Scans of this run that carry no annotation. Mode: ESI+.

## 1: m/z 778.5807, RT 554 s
peak_list:
  - [778.5793, 100]
  - [598.5133, 1]
  - [348.2881, 1]
  - [184.0734, 1]

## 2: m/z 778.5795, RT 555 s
peak_list:
  - [778.5801, 100]
  - [496.3264, 1]
  - [184.0753, 1]

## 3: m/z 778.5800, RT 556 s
peak_list:
  - [778.5801, 100]
  - [707.6302, 1]
  - [598.5142, 1]
  - [496.3379, 1]
  - [348.2858, 1]
  - [219.1748, 1]
  - [184.0721, 1]

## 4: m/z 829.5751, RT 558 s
peak_list:
  - [829.5720, 34]
  - [812.5785, 8]
  - [811.5556, 15]
  - [785.5831, 6]
  - [784.5700, 6]
  - [773.5075, 9]
  - [772.5016, 7]
  - [758.5115, 8]
  - [757.5223, 21]
  - [756.5032, 52]
  - [755.4988, 100]
  - [755.4051, 5]
  - [754.4977, 38]
  - [728.5172, 7]
  - [727.5065, 8]
  - [726.4838, 5]
  - [718.4642, 13]
  - [717.4534, 24]
  - [716.4371, 28]
  - [716.3925, 7]
  - [715.4275, 10]
  - [598.5817, 6]
  - [592.4434, 12]
  - [592.4111, 5]
  - [584.3392, 5]
  - [554.3250, 8]
  - [356.0912, 5]
  - [354.4267, 5]
  - [354.3942, 6]
  - [319.2237, 5]
  - [311.1902, 5]
  - [243.1357, 7]
  - [236.0349, 6]
  - [219.1649, 9]
  - [174.1463, 7]
  - [138.1329, 6]

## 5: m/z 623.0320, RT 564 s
peak_list:
  - [623.0320, 100]
  - [620.7081, 43]
  - [559.0187, 4]
  - [558.0153, 30]
  - [541.0103, 11]
  - [540.0055, 91]
  - [495.9972, 4]
  - [478.9840, 4]
  - [477.9880, 47]
  - [475.9922, 19]
  - [457.9737, 5]
  - [455.9890, 16]
  - [415.9713, 11]
  - [413.9792, 14]
  - [395.9755, 4]
  - [393.9716, 21]
  - [353.9557, 6]
  - [352.9505, 5]
  - [351.9607, 11]
  - [343.2204, 4]
  - [339.1890, 5]
  - [333.9484, 4]
  - [332.9375, 4]
  - [331.9515, 13]
  - [329.9582, 4]
  - [310.9932, 4]
  - [291.9380, 7]
  - [290.9324, 7]
  - [289.9429, 8]
  - [287.9464, 6]
  - [274.9300, 5]
  - [269.9356, 5]
  - [248.9831, 5]
  - [125.9920, 4]

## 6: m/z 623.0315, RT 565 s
peak_list:
  - [623.0320, 87]
  - [620.7079, 29]
  - [558.0164, 34]
  - [541.0107, 9]
  - [540.0064, 100]
  - [478.9870, 5]
  - [477.9883, 34]
  - [476.9925, 4]
  - [475.9959, 25]
  - [457.9832, 12]
  - [455.9873, 22]
  - [416.9561, 5]
  - [415.9719, 10]
  - [413.9791, 11]
  - [393.9708, 26]
  - [391.9711, 4]
  - [371.9695, 4]
  - [353.9584, 5]
  - [352.9487, 4]
  - [351.9580, 7]
  - [349.9666, 4]
  - [343.2215, 5]
  - [339.1922, 4]
  - [333.9470, 4]
  - [331.9514, 10]
  - [300.3238, 7]
  - [291.9339, 5]
  - [290.9305, 4]
  - [289.9462, 11]
  - [287.9497, 4]
  - [269.9369, 7]
  - [268.9216, 4]
  - [204.9796, 3]
  - [125.9929, 4]

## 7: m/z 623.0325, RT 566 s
peak_list:
  - [623.0333, 100]
  - [620.7043, 32]
  - [559.0170, 5]
  - [558.0179, 32]
  - [541.0098, 15]
  - [540.0058, 90]
  - [478.9925, 7]
  - [477.9888, 41]
  - [475.9926, 23]
  - [457.9890, 6]
  - [455.9867, 16]
  - [416.9521, 4]
  - [415.9693, 15]
  - [413.9767, 12]
  - [395.9654, 5]
  - [393.9721, 26]
  - [373.9645, 4]
  - [353.9562, 5]
  - [351.9586, 7]
  - [331.9549, 11]
  - [329.9561, 4]
  - [325.2101, 5]
  - [309.9497, 4]
  - [300.3279, 6]
  - [291.9375, 6]
  - [289.9425, 6]
  - [269.9386, 5]

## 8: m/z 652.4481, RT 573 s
peak_list:
  - [608.3954, 13]
  - [607.3864, 24]
  - [552.3298, 26]
  - [551.3264, 59]
  - [497.2732, 6]
  - [496.2715, 36]
  - [495.2651, 100]
  - [440.2066, 12]
  - [439.2034, 36]
  - [384.1419, 3]
  - [383.1390, 11]

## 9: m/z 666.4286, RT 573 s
peak_list:
  - [629.3690, 42]
  - [622.0227, 7]
  - [608.3928, 9]
  - [607.3865, 17]
  - [552.3321, 15]
  - [551.3266, 47]
  - [497.2765, 5]
  - [496.2662, 33]
  - [495.2655, 100]
  - [440.2078, 10]
  - [439.2043, 45]
  - [384.1406, 4]
  - [383.1386, 12]
  - [323.1903, 4]

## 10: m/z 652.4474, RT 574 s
peak_list:
  - [650.7438, 4]
  - [650.4292, 3]
  - [649.7443, 15]
  - [648.7375, 8]
  - [635.6918, 3]
  - [633.6504, 3]
  - [608.3946, 15]
  - [607.3837, 22]
  - [592.6724, 5]
  - [553.3192, 4]
  - [552.3344, 19]
  - [551.3277, 64]
  - [497.2769, 10]
  - [496.2656, 41]
  - [495.4125, 4]
  - [495.2633, 100]
  - [469.3824, 4]
  - [457.3795, 4]
  - [441.2165, 3]
  - [440.2097, 11]
  - [439.2018, 39]
  - [383.1430, 4]
  - [338.3857, 4]
  - [328.3561, 5]
  - [325.3237, 4]
  - [273.1825, 4]
  - [264.2650, 4]
  - [262.2723, 3]
  - [231.0820, 3]
  - [199.1481, 3]
  - [197.0765, 4]
  - [170.1622, 4]
  - [165.0521, 3]
  - [163.1056, 4]
  - [119.0888, 3]
  - [105.0751, 5]

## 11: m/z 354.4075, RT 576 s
peak_list:
  - [354.4077, 100]
  - [336.3640, 1]
  - [112.1177, 1]

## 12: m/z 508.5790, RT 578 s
peak_list:
  - [508.5774, 100]
  - [357.3914, 5]
  - [356.3875, 32]
  - [338.3759, 3]
  - [310.3098, 1]
  - [284.3308, 1]
  - [284.2942, 1]
  - [283.2832, 2]
  - [282.2790, 7]
  - [271.2701, 1]
  - [256.3010, 2]
  - [256.2606, 4]
  - [255.2506, 1]
  - [254.2473, 6]
  - [253.2700, 1]
  - [226.2172, 1]
  - [109.1018, 1]

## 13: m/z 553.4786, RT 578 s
peak_list:
  - [553.4767, 100]
  - [551.6011, 12]
  - [551.3345, 3]
  - [550.6222, 12]
  - [550.5868, 11]
  - [535.5980, 2]
  - [534.6031, 2]
  - [445.5002, 2]
  - [396.4504, 2]
  - [372.1034, 2]
  - [357.3828, 4]
  - [356.3876, 9]
  - [354.3654, 2]
  - [339.3076, 2]
  - [299.3112, 2]
  - [296.6936, 2]
  - [296.3317, 8]
  - [282.2766, 4]
  - [282.2432, 3]
  - [275.1503, 2]
  - [272.2861, 4]
  - [267.2648, 8]
  - [256.2996, 2]
  - [244.2667, 2]
  - [239.1842, 2]
  - [227.1762, 2]
  - [226.2132, 3]
  - [171.1557, 2]
  - [158.1513, 3]
  - [133.1040, 2]
  - [112.0802, 3]

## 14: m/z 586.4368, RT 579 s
peak_list:
  - [586.4366, 8]
  - [531.3767, 13]
  - [530.3742, 35]
  - [476.3176, 4]
  - [475.3144, 29]
  - [474.3116, 100]
  - [419.2532, 11]
  - [418.2496, 39]
  - [362.1866, 15]
  - [306.1244, 5]

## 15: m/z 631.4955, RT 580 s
peak_list:
  - [588.4435, 4]
  - [587.4399, 17]
  - [586.4368, 44]
  - [532.3824, 4]
  - [531.3763, 28]
  - [530.3751, 76]
  - [476.3171, 5]
  - [475.3155, 29]
  - [474.3118, 100]
  - [419.2536, 6]
  - [418.2484, 23]
  - [362.1860, 6]

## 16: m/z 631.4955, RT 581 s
peak_list:
  - [588.4441, 3]
  - [587.4407, 11]
  - [586.4375, 32]
  - [532.3786, 4]
  - [531.3790, 20]
  - [530.3738, 62]
  - [476.3172, 5]
  - [475.3157, 34]
  - [474.3126, 100]
  - [419.2487, 5]
  - [418.2509, 22]
  - [362.1857, 3]

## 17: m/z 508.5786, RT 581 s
peak_list:
  - [508.5786, 100]
  - [506.5583, 1]
  - [357.3918, 6]
  - [356.3878, 33]
  - [338.3782, 2]
  - [284.3297, 2]
  - [256.2992, 2]
  - [256.2630, 2]
  - [254.2459, 2]

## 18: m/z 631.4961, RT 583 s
peak_list:
  - [629.5415, 7]
  - [628.5215, 3]
  - [628.4551, 4]
  - [587.4401, 15]
  - [586.4355, 17]
  - [585.5275, 4]
  - [532.3813, 12]
  - [531.3819, 24]
  - [530.3749, 48]
  - [530.3277, 6]
  - [476.3109, 4]
  - [475.3144, 34]
  - [474.3125, 100]
  - [474.2257, 3]
  - [465.4258, 3]
  - [420.2732, 3]
  - [419.2585, 4]
  - [418.2560, 12]
  - [377.3457, 3]
  - [359.1768, 4]
  - [327.3762, 4]
  - [324.0236, 3]
  - [309.1690, 3]
  - [282.0669, 4]
  - [265.1931, 6]
  - [168.0580, 4]
  - [163.1121, 3]
  - [151.0765, 4]
  - [124.0844, 6]

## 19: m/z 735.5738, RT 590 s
peak_list:
  - [735.5735, 100]
  - [732.3722, 5]
  - [568.2288, 5]
  - [344.2657, 6]
  - [301.2487, 5]
  - [230.1369, 6]
  - [203.1448, 6]
  - [159.1382, 6]
  - [138.1240, 5]
  - [107.0862, 9]
  - [99.0595, 5]

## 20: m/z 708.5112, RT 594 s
peak_list:
  - [665.4657, 3]
  - [664.4519, 4]
  - [663.4604, 9]
  - [640.4861, 3]
  - [609.4696, 4]
  - [609.4044, 5]
  - [608.3898, 21]
  - [607.3944, 29]
  - [553.3464, 6]
  - [552.3292, 40]
  - [551.3265, 100]
  - [497.2743, 7]
  - [496.2683, 13]
  - [495.2666, 77]
  - [448.2924, 3]
  - [441.2060, 4]
  - [440.2025, 17]
  - [439.2027, 55]
  - [439.0469, 4]
  - [401.2285, 3]
  - [383.1194, 13]
  - [363.1850, 4]
  - [358.2905, 4]
  - [354.4159, 3]
  - [317.1799, 4]
  - [300.3196, 5]
  - [175.1009, 4]
  - [120.9721, 3]

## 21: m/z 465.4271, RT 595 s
peak_list:
  - [465.4259, 100]
  - [463.4015, 2]
  - [462.3661, 1]
  - [367.4148, 1]
  - [366.1983, 1]
  - [348.2544, 1]
  - [338.3772, 3]
  - [311.2855, 2]
  - [299.0498, 1]
  - [225.0554, 1]
  - [215.1448, 1]
  - [181.0715, 1]
  - [157.1192, 1]

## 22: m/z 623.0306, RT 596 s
peak_list:
  - [623.0298, 100]
  - [621.4934, 5]
  - [621.4288, 7]
  - [620.7020, 50]
  - [619.6960, 5]
  - [559.0103, 9]
  - [558.0185, 34]
  - [541.0110, 7]
  - [540.0051, 80]
  - [511.2670, 9]
  - [494.0140, 5]
  - [477.9857, 40]
  - [475.9892, 11]
  - [457.9871, 7]
  - [455.9842, 17]
  - [416.9810, 5]
  - [415.9730, 14]
  - [413.9806, 14]
  - [399.1277, 7]
  - [393.9723, 25]
  - [373.9598, 6]
  - [353.9508, 7]
  - [351.9550, 7]
  - [349.9570, 4]
  - [331.9534, 13]
  - [310.9886, 5]
  - [309.9499, 8]
  - [300.3223, 18]
  - [291.9369, 9]
  - [290.9299, 7]
  - [289.9443, 7]
  - [287.9444, 8]
  - [269.9415, 6]
  - [247.9336, 8]
  - [204.9722, 5]
  - [186.9637, 6]

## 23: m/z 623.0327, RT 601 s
peak_list:
  - [623.0349, 96]
  - [621.5121, 5]
  - [620.7071, 83]
  - [602.0164, 7]
  - [558.0082, 40]
  - [541.0204, 15]
  - [540.0044, 100]
  - [478.9992, 8]
  - [477.9881, 53]
  - [476.9971, 5]
  - [475.9915, 21]
  - [457.9792, 6]
  - [455.9824, 21]
  - [455.1988, 6]
  - [416.9644, 6]
  - [415.9743, 33]
  - [413.9775, 17]
  - [395.9696, 10]
  - [393.9687, 25]
  - [353.9724, 6]
  - [352.9531, 5]
  - [351.9600, 8]
  - [340.3630, 6]
  - [336.9511, 6]
  - [331.9562, 14]
  - [329.9593, 5]
  - [310.9969, 8]
  - [301.3369, 8]
  - [300.3233, 32]
  - [291.9347, 5]
  - [290.9279, 6]
  - [289.9373, 7]
  - [288.9286, 6]
  - [247.9328, 7]
  - [246.1842, 6]
  - [226.9779, 5]

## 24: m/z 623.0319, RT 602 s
peak_list:
  - [623.0326, 100]
  - [620.7774, 5]
  - [620.7007, 67]
  - [620.6331, 8]
  - [620.4396, 6]
  - [559.0242, 8]
  - [558.0154, 24]
  - [541.0156, 7]
  - [540.0025, 95]
  - [539.9003, 6]
  - [477.9873, 28]
  - [475.9895, 23]
  - [457.9866, 8]
  - [456.9874, 5]
  - [455.9849, 28]
  - [415.9772, 20]
  - [413.9754, 15]
  - [395.9798, 6]
  - [393.9707, 25]
  - [391.9751, 9]
  - [373.9502, 8]
  - [353.9505, 7]
  - [352.9425, 5]
  - [351.9601, 13]
  - [333.9559, 7]
  - [331.9514, 13]
  - [329.9571, 10]
  - [311.9485, 6]
  - [309.9516, 5]
  - [300.3225, 33]
  - [300.2845, 8]
  - [289.9460, 8]
  - [267.9474, 5]
  - [125.9922, 8]
  - [123.9963, 6]
  - [123.1197, 6]

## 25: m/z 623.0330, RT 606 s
peak_list:
  - [623.0337, 94]
  - [621.5128, 8]
  - [621.4337, 6]
  - [620.7051, 89]
  - [620.6221, 6]
  - [620.4811, 5]
  - [604.6466, 6]
  - [558.0148, 46]
  - [541.0068, 10]
  - [540.0045, 100]
  - [477.9870, 35]
  - [475.9912, 22]
  - [457.9650, 6]
  - [456.9861, 5]
  - [455.9847, 27]
  - [415.9730, 13]
  - [414.9646, 6]
  - [413.9775, 12]
  - [393.9745, 25]
  - [391.9663, 12]
  - [373.9666, 16]
  - [353.9501, 6]
  - [352.9454, 6]
  - [351.9591, 10]
  - [338.3836, 6]
  - [334.9474, 5]
  - [331.9541, 19]
  - [329.9553, 6]
  - [300.3228, 30]
  - [290.9217, 8]
  - [289.9392, 10]
  - [287.9435, 5]
  - [266.9218, 5]
  - [204.9700, 7]
  - [125.9949, 7]
  - [123.9988, 5]

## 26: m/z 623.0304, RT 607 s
peak_list:
  - [623.0311, 100]
  - [621.5121, 5]
  - [621.4411, 8]
  - [620.7015, 73]
  - [620.6227, 7]
  - [567.3376, 5]
  - [558.0176, 31]
  - [541.0115, 6]
  - [540.0060, 97]
  - [539.9213, 5]
  - [478.9901, 9]
  - [477.9942, 26]
  - [476.0010, 18]
  - [457.9811, 5]
  - [455.9899, 24]
  - [415.9671, 11]
  - [414.9852, 5]
  - [413.9738, 23]
  - [393.9726, 26]
  - [391.9815, 7]
  - [354.9390, 5]
  - [353.9618, 6]
  - [352.9541, 8]
  - [351.9605, 15]
  - [349.9685, 8]
  - [331.9500, 15]
  - [329.9601, 5]
  - [309.9538, 7]
  - [301.3250, 5]
  - [300.3232, 17]
  - [290.9226, 7]
  - [287.9512, 8]
  - [268.9883, 5]
  - [247.9302, 6]
  - [228.9764, 5]
  - [167.9990, 5]

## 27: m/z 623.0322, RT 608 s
peak_list:
  - [623.0317, 77]
  - [621.5197, 5]
  - [621.4273, 6]
  - [620.7067, 86]
  - [604.6344, 5]
  - [559.0184, 9]
  - [558.0142, 48]
  - [541.0119, 12]
  - [540.0006, 100]
  - [539.9459, 7]
  - [478.9897, 7]
  - [477.9900, 65]
  - [475.9894, 29]
  - [457.9804, 7]
  - [455.9860, 24]
  - [415.9801, 8]
  - [414.0080, 8]
  - [413.9718, 14]
  - [395.9691, 9]
  - [393.9716, 31]
  - [354.9452, 5]
  - [353.9665, 5]
  - [351.9640, 8]
  - [333.9487, 5]
  - [332.9996, 7]
  - [331.9595, 23]
  - [300.3279, 27]
  - [291.9368, 8]
  - [290.9252, 6]
  - [289.9406, 9]
  - [287.9480, 8]
  - [274.9339, 5]
  - [269.9420, 9]
  - [248.9863, 5]
  - [245.9407, 7]
  - [212.8964, 5]

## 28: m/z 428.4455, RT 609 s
peak_list:
  - [426.4883, 5]
  - [426.4059, 9]
  - [425.4965, 12]
  - [408.4580, 4]
  - [340.3911, 10]
  - [339.3557, 4]
  - [324.3346, 4]
  - [323.3296, 11]
  - [302.3252, 5]
  - [301.3251, 27]
  - [300.3246, 100]
  - [283.3062, 5]
  - [282.3128, 13]
  - [267.2749, 5]
  - [253.7813, 4]
  - [175.1095, 4]
  - [163.1609, 5]
  - [151.1101, 4]
  - [147.1023, 5]
  - [120.0815, 4]
  - [111.1222, 5]

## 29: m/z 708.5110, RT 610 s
peak_list:
  - [665.4666, 11]
  - [664.4572, 27]
  - [663.4509, 45]
  - [609.4031, 5]
  - [608.3918, 36]
  - [607.3903, 67]
  - [553.3278, 7]
  - [552.3315, 28]
  - [551.3266, 100]
  - [497.2708, 5]
  - [496.2669, 23]
  - [495.2658, 77]
  - [440.2132, 3]
  - [439.2047, 16]
  - [383.1433, 7]

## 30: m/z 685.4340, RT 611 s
peak_list:
  - [685.4338, 100]

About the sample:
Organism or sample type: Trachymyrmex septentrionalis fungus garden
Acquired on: maXis
Study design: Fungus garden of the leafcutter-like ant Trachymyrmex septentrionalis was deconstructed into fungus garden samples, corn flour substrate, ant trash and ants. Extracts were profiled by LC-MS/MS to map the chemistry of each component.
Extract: dichloromethane:methanol 2:1
Material: fungus garden
Method: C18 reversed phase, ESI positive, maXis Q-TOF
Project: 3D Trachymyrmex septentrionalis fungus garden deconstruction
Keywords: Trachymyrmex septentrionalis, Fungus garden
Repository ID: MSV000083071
